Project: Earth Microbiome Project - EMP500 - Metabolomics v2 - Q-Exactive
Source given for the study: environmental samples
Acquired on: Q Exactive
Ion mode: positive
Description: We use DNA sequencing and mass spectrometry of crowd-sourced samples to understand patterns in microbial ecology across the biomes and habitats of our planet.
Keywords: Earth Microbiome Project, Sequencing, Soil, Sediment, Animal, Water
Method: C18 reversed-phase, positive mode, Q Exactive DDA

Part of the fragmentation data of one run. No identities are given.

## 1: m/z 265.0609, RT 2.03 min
       m/z Intensität
   55.0548        644
   72.0811      10000
  120.0808       1014
  166.0863       1393
  265.0604        962

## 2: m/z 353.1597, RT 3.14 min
       m/z Intensität
   70.0655       1519
   95.0855       2148
  109.0649       1553
  123.0805       2332
  135.0809       2190
  183.1172       1594
  184.0630       2566
  185.1321       2430
  189.1271       1780
  201.1272       1761
  213.1275       1875
  217.1223       1561
  229.1225       2340
  307.2052       2097
  325.2154       2400
  335.1417       2622
  335.1980       2257
  353.1554      10000

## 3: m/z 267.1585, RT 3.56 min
       m/z Intensität
   81.0701       2062
   95.0854       1945
  107.0856       2231
  119.0857       2206
  121.1011       1863
  123.0805       3069
  133.1011       2096
  137.0961       3743
  145.1011       1849
  179.1065       1821
  189.1275       2485
  203.1425       1987
  207.1369       2151
  209.1165       2161
  221.1533       2698
  231.1382       2551
  249.1478       4614
  267.1569      10000

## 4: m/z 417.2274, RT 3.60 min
       m/z Intensität
   93.0699       5700
   95.0856       9693
  107.0854       8945
  109.0649       5221
  119.0855       6922
  123.0805      10000
  133.1011       5201
  135.0806       6755
  145.1013       5973
  157.1012       5422
  171.1167       5273
  173.1332       6831
  185.1328       7181
  189.1276       5364
  201.1275       5547
  335.1999       6333
  353.2119       7862
  381.2066       7411

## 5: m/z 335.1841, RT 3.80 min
       m/z Intensität
   93.0700        774
   95.0856        576
   99.0442        473
  107.0856        655
  109.0649        522
  119.0853        478
  123.0804        661
  125.0962        569
  135.0802        782
  147.0807        433
  147.1169        481
  149.0962        463
  153.0912        439
  161.0962        520
  189.1271        435
  249.1463       1129
  317.1748        965
  335.1836      10000

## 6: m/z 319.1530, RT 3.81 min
       m/z Intensität
   81.0700        497
   93.0699        546
   95.0857        495
  107.0855        485
  119.0854        654
  121.0650        657
  121.1013        486
  133.1012        551
  145.1011        593
  157.1016        541
  159.1169        598
  171.1170        461
  173.1326        500
  185.1324        829
  273.1501        507
  301.1424       1003
  301.1800        846
  319.1518      10000

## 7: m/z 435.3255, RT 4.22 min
       m/z Intensität
   81.0701       3862
   95.0855       6509
  107.0855       4670
  109.1012       4275
  119.0856       4553
  121.1012       4380
  133.1012       3647
  145.1012       5303
  147.1167       3240
  159.1169       5547
  161.1324       3362
  173.1325       3706
  187.1482       5166
  189.1637       4792
  199.1481       4121
  201.1637       5669
  245.1539       3093
  435.3301      10000

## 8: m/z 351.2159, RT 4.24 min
       m/z Intensität
   81.0701       2996
   93.0700       3403
   95.0856       3052
   99.0440       4265
  107.0856       3494
  109.0648       2349
  109.1011       2100
  119.0855       2239
  121.1012       2156
  123.0804       2476
  125.0962       4060
  133.1011       2063
  135.0805       2113
  147.1168       2695
  149.0961       2196
  183.1016       2465
  333.2116       2214
  351.2193      10000

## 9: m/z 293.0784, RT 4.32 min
       m/z Intensität
   67.0546       3682
   81.0701       7480
   82.0654       4790
   93.0700       4641
   95.0856       6782
  107.0856       6255
  109.0649       5210
  119.0857       4143
  121.1014       4861
  123.0804       3743
  133.1010       4258
  149.0962       5332
  151.1118       5132
  163.1118       4387
  247.1321       3743
  275.1642       3748
  275.2016       4727
  293.0781      10000

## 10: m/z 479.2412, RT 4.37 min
       m/z Intensität
   93.0701       7251
   95.0856       7463
  107.0857       7707
  109.1012       5636
  119.0855       6822
  121.1013       8469
  131.0854       5842
  133.1013       6849
  135.0804      10000
  145.1006       6764
  149.0602       5720
  149.0965       4868
  159.1172       5768
  173.1328       6721
  175.1120       7066
  201.0909       9931
  201.1268       5363
  479.2443       9534

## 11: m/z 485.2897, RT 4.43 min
       m/z Intensität
   81.0700       4951
   93.0700       4968
   95.0856       9614
  105.0700       4834
  107.0856      10000
  109.1013       6777
  119.0854       6812
  121.0649       4783
  121.1012       7422
  133.1011       7104
  135.0805       6021
  135.1169       6060
  145.1011       4958
  147.1168       4783
  149.0964       4370
  171.1168       4541
  201.1273       4685
  467.2719       5444

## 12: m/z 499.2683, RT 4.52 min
       m/z Intensität
   81.0701       5336
   95.0856      10000
  107.0855       8056
  109.0650       5316
  109.1013       8081
  119.0856       9148
  121.1013       7550
  123.0805       5276
  133.1010       6924
  135.0806       7249
  145.1014       5706
  149.0962       6974
  159.1168       5230
  161.0966       5336
  173.1325       6553
  185.1333       4875
  201.1275       5003
  499.2753       9218

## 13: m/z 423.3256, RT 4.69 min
       m/z Intensität
   81.0701       2440
   95.0856       3833
  107.0856       2903
  109.1013       2739
  119.0856       2460
  121.1012       2502
  133.1013       1857
  135.1168       2045
  145.1012       1895
  147.1169       1589
  149.1326       1621
  163.1481       1691
  173.1326       1641
  187.1481       1757
  201.1638       1631
  281.2264       1857
  377.3207       3845
  423.3289      10000

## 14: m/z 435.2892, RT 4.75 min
       m/z Intensität
   81.0701       3445
   93.0700       2959
   95.0856       5815
  107.0856       4922
  109.1012       3884
  119.0856       4199
  121.1012       3901
  133.1012       3828
  135.0805       6104
  145.1012       3745
  147.1168       3086
  159.1170       3088
  161.0961       3813
  173.0962       3252
  173.1326       3218
  185.1324       3423
  201.1276       2820
  435.2862      10000

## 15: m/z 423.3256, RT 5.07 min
       m/z Intensität
   81.0701       2896
   95.0855       4490
  107.0855       4072
  109.1012       4512
  119.0855       2971
  121.1012       2729
  135.0804      10000
  135.1166       2257
  145.1012       2441
  147.1169       3459
  157.1012       4082
  159.1170       2271
  161.1327       2224
  173.1325       2944
  187.1480       2367
  213.1638       5024
  231.1744       5269
  423.3319       6685

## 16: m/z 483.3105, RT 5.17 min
       m/z Intensität
   81.0701       1954
   95.0856       3477
  105.0700       1678
  107.0856       3230
  109.1013       2218
  119.0856       2739
  121.1012       2534
  133.1013       2379
  135.0805       2615
  135.1168       1620
  145.1013       2244
  149.0961       1832
  159.1169       2408
  173.1326       2988
  185.1326       2008
  187.1480       1960
  465.3099       2097
  483.3163      10000

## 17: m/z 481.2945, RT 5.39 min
       m/z Intensität
   95.0855       2401
  107.0855       2593
  109.1013       1882
  119.0856       2600
  121.1014       2201
  133.1013       2683
  135.0805       2803
  145.1010       2148
  147.1170       2123
  149.0961       2227
  159.1168       3032
  171.1168       2206
  173.1326       3069
  185.1325       2537
  187.1479       1812
  203.1430       1989
  463.2865       2642
  481.2989      10000

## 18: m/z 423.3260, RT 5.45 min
       m/z Intensität
   69.0703       4830
   81.0701       6414
   93.0700       4419
   95.0856      10000
  107.0856       6525
  109.1012       6897
  119.0856       4980
  121.1012       6741
  123.1168       3984
  133.1011       5242
  135.1169       5069
  137.1327       4575
  145.1012       4706
  147.1169       4598
  159.1168       4843
  187.1482       4925
  189.1638       4510
  377.3213       5699

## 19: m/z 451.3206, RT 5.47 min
       m/z Intensität
   69.0702       5158
   81.0700       7209
   95.0855      10000
  107.0855       8845
  109.1013       8202
  119.0856       8438
  121.1012       8173
  133.1012       6623
  135.0804       9460
  135.1168       5221
  145.1012       6904
  147.1168       7639
  159.1169       6577
  161.1324       4802
  171.1170       5198
  173.1324       5155
  189.1636       5793
  433.2672       5457

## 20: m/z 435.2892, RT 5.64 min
       m/z Intensität
   69.0703       2230
   81.0700       3066
   95.0855       4441
  107.0855       3855
  109.1012       3721
  119.0856       2507
  121.1012       2744
  133.1011       2325
  135.0804       3511
  145.1013       2491
  147.0806       2196
  159.1169       2100
  171.0806       3975
  173.0961       2372
  173.1326       2130
  225.1279       2335
  417.2800       2172
  435.2868      10000

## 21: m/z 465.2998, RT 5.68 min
       m/z Intensität
   95.0855       7076
  107.0855       7968
  109.1013       6371
  119.0854       7845
  121.1011       6042
  133.1012       6583
  135.0804      10000
  145.1011       6876
  147.1169       4516
  149.0961       5526
  159.1167       5546
  171.1169       4962
  173.1327       8039
  185.1324       7369
  187.1480       6054
  203.1434       4504
  419.2970       8039
  447.2938       5379

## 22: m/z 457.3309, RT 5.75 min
       m/z Intensität
   69.0702       7012
   81.0701       9316
   83.0857       6895
   93.0700       5142
   95.0855      10000
  107.0855       8037
  109.1012       8105
  121.0649       5049
  121.1011       7036
  133.1011       5293
  135.1167       5767
  145.1010       4580
  147.1167       4685
  181.1224       6465
  229.1223       6343
  277.1430       5205
  301.1798       5581
  439.3238       5806

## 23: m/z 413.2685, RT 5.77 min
       m/z Intensität
   81.0700       3208
   93.0699       2776
   95.0856       4744
  107.0855       4106
  109.1012       3406
  115.0868       2278
  119.0856       3079
  121.1013       3201
  127.0391       2761
  133.1012       3345
  135.1169       2216
  145.1012       2512
  147.1169       2578
  155.0706       2998
  159.1169       2751
  213.1639       3047
  231.1744      10000
  413.2642       7207

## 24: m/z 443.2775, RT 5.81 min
       m/z Intensität
   69.0703       2693
   81.0701       2896
   83.0856       1991
   93.0699       1692
   95.0856       3879
  107.0856       3083
  109.1012       3154
  119.0855       1959
  121.1011       2715
  123.1167       1720
  133.1012       2571
  135.1168       1958
  145.1012       1976
  147.1166       1780
  159.1167       1992
  161.1327       1526
  425.2584       1464
  443.2746      10000

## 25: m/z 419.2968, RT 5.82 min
       m/z Intensität
   69.0702       1971
   81.0701       3291
   95.0856       3940
  107.0856       2900
  109.1013       3274
  119.0856       2886
  121.1012       2729
  133.1012       2783
  135.0805       3789
  147.0805       2773
  149.0962       2233
  159.1170       2175
  171.0805       1978
  173.1326       2705
  185.1327       4009
  187.1480       2120
  401.2841       2024
  419.2941      10000

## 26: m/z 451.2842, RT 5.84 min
       m/z Intensität
   81.0701       6477
   93.0699       5517
   95.0856       8471
  107.0855       7765
  109.1012       9833
  119.0856       8227
  121.1012       6381
  133.1012       7829
  135.0804      10000
  135.1168       4814
  145.1014       4801
  147.1169       5883
  149.0961       5694
  159.1169       7206
  161.1326       4978
  173.1324       5437
  201.1271       5016
  433.2673       6227

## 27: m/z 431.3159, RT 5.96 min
       m/z Intensität
   81.0701       5156
   93.0701       4353
   95.0855       8774
   99.0441       4023
  107.0856      10000
  109.1012       7319
  119.0856       6245
  121.1011       8286
  123.1168       4597
  133.1012       7729
  135.1167       7544
  147.1169       6011
  167.1067       6680
  177.1274       6357
  181.1223       5630
  195.1379       7227
  207.1378       5894
  395.2944       4512

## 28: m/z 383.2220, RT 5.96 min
       m/z Intensität
   81.0701       6763
   93.0699       4768
   95.0855       7417
  105.0699       5972
  107.0856      10000
  109.0649       5962
  109.1013       8501
  119.0855       6650
  121.1012       5884
  123.0804       5820
  125.0962       7622
  133.1012       5132
  135.0803       5205
  145.1013       4963
  151.1118       8418
  157.1012       4524
  159.1169       5625
  383.2177       8481

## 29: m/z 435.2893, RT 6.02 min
       m/z Intensität
   69.0702       1379
   81.0701       1758
   85.1013       2050
   95.0856       2720
  107.0856       2422
  109.1012       2312
  119.0856       2034
  121.1012       2196
  133.1012       1852
  135.0804       2196
  145.1013       1599
  147.0804       2539
  147.1167       1414
  159.1170       1816
  173.0962       3320
  203.1432       1542
  417.2770       1895
  435.2864      10000

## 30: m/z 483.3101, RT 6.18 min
       m/z Intensität
   58.0656       1835
   81.0701       1989
   95.0856       3728
  107.0855       3040
  109.1012       2971
  119.0856       3523
  121.1011       2930
  133.1012       2859
  135.0805       2288
  145.1014       2507
  147.1169       2056
  159.1167       2419
  173.1325       3430
  185.1325       1884
  187.1481       2861
  205.1588       3267
  465.2977       2703
  483.3062      10000

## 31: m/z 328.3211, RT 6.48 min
       m/z Intensität
   57.0704      10000
   69.0703       5938
   71.0859       8506
   81.0701       3821
   83.0857       5342
   85.1014       4485
   95.0855       3740
   97.1013       5044
  107.0854       1890
  109.1013       2683
  111.1169       3577
  125.1326       1807
  149.1326       3030
  268.3003       3271
  275.2731       1794
  293.2845       2561
  311.2944       8174
  328.3242       8159

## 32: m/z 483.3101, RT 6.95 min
       m/z Intensität
   95.0856       5469
  107.0856       2991
  109.1012       2937
  119.0855       4907
  121.1012       2893
  133.1012       3101
  145.1012       4331
  147.1168       2534
  171.1169       4236
  173.1324       4326
  185.1326       5938
  187.1481       8569
  203.1432       7490
  205.1588       3672
  217.1588       3904
  233.1537       6768
  465.2988       3633
  483.3036      10000

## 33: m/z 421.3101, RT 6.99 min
       m/z Intensität
   69.0702       3230
   81.0701       4019
   95.0856       7876
  107.0856       7466
  109.1013       7612
  119.0855       4290
  121.1012       4529
  133.1013       4153
  145.1012       3989
  147.0805       4683
  147.1169       3257
  159.1170       3872
  173.0962      10000
  173.1325       3169
  185.1326       3362
  187.1483       5723
  215.1433       3679
  421.3076       7632

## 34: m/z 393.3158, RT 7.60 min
       m/z Intensität
   55.0549       1951
   57.0704       1743
   69.0702       3682
   81.0701       5942
   83.0858       4983
   95.0856       3882
  107.0857       2542
  109.1012       2834
  121.0649       3806
  121.1012       1967
  123.1169       3269
  135.1167       2499
  147.0803       1691
  157.1014       4417
  159.1170       2512
  253.1956       2651
  375.3060       1796
  393.3115      10000

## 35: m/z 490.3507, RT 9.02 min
       m/z Intensität
   55.9545        492
   66.0570        545
  163.0753       2400
  164.0788        778
  212.0530      10000
  229.1409        753
  336.8748        836
  400.4485        796
  430.3376       1643
  490.3535       1293

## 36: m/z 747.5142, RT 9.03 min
       m/z Intensität
  118.0997        673
  189.2198        545
  191.1047        746
  217.1199       1040
  233.1517       3257
  275.1603       2959
  285.1831       4126
  301.2128       1998
  327.1956       1398
  343.2242      10000
  353.2476        923
  382.4489        703
  411.2829       1195
  427.2820       4045
  430.8159        670
  457.2919       1214
  561.0881        920
  747.5129        959

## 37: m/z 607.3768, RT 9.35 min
       m/z Intensität
   77.0009        439
   77.8894        420
  105.9755        399
  109.1016        575
  121.1006        489
  459.3231      10000
  572.1276        476
  607.3743       3528

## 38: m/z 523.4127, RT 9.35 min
       m/z Intensität
   86.0019        363
  367.9005        421
  505.3632      10000
  523.4085       3042

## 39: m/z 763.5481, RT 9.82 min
       m/z Intensität
  134.0341        760
  147.0417      10000
  203.1044        201
  259.1660        743
  318.1805       6919
  763.5503       1603

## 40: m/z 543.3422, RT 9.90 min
       m/z Intensität
   62.9822      10000
  134.9664       4993
  489.3663       2131
  543.3405       2510

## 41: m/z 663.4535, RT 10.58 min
       m/z Intensität
   57.0704       3442
  208.0609        377
  327.0781       3704
  383.1411       5605
  439.2034       7407
  495.2660      10000
  551.3273       3584
  607.3936       1776

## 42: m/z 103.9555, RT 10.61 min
       m/z Intensität
   60.0813        312
   62.9295      10000

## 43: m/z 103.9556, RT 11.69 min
       m/z Intensität
   60.0812       1482
   62.9295      10000

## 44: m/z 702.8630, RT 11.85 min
       m/z Intensität
   90.9767       4453
  158.9642       5498
  226.9516      10000
  294.9388        437
  362.9260       1473
  430.9149        261

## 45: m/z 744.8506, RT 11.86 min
       m/z Intensität
   64.9778       4990
   90.9768        609
  158.9642        633
  200.9523      10000
  226.9514        586
  336.9271       2710
  404.9150        595
  472.9044        249

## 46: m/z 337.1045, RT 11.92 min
       m/z Intensität
   64.9778      10000
   90.9767        235
  200.9523       1632
  337.1045       2058

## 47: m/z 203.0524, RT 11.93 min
       m/z Intensität
  111.9684      10000
  126.9128        831
  129.9790       3794
  147.1171       1014
  203.0500       9282

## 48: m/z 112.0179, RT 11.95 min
       m/z Intensität
   70.9421       8989
   79.9967        251
   88.0044        553
   88.9525       6709
   89.0020      10000
   97.0096        221
   98.0073       4370
  106.9629       1650
  107.0125        217

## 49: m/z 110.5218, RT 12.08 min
       m/z Intensität
   67.9353        312
   69.9337        612
   72.9374        357
   77.9990       1716
   87.0042      10000
   88.0043       3552
   90.9478        472
   96.0094        780
   97.0096       1643
  108.9583        272

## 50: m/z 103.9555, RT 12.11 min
       m/z Intensität
   58.0656        520
   60.9869        559
   62.9295       4146
   78.9973       1495
   97.0077      10000
   99.0033        941

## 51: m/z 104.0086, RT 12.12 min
       m/z Intensität
   58.0656        538
   60.9869        752
   62.9295       3718
   78.9973       1620
   97.0077      10000
   99.0033       1047
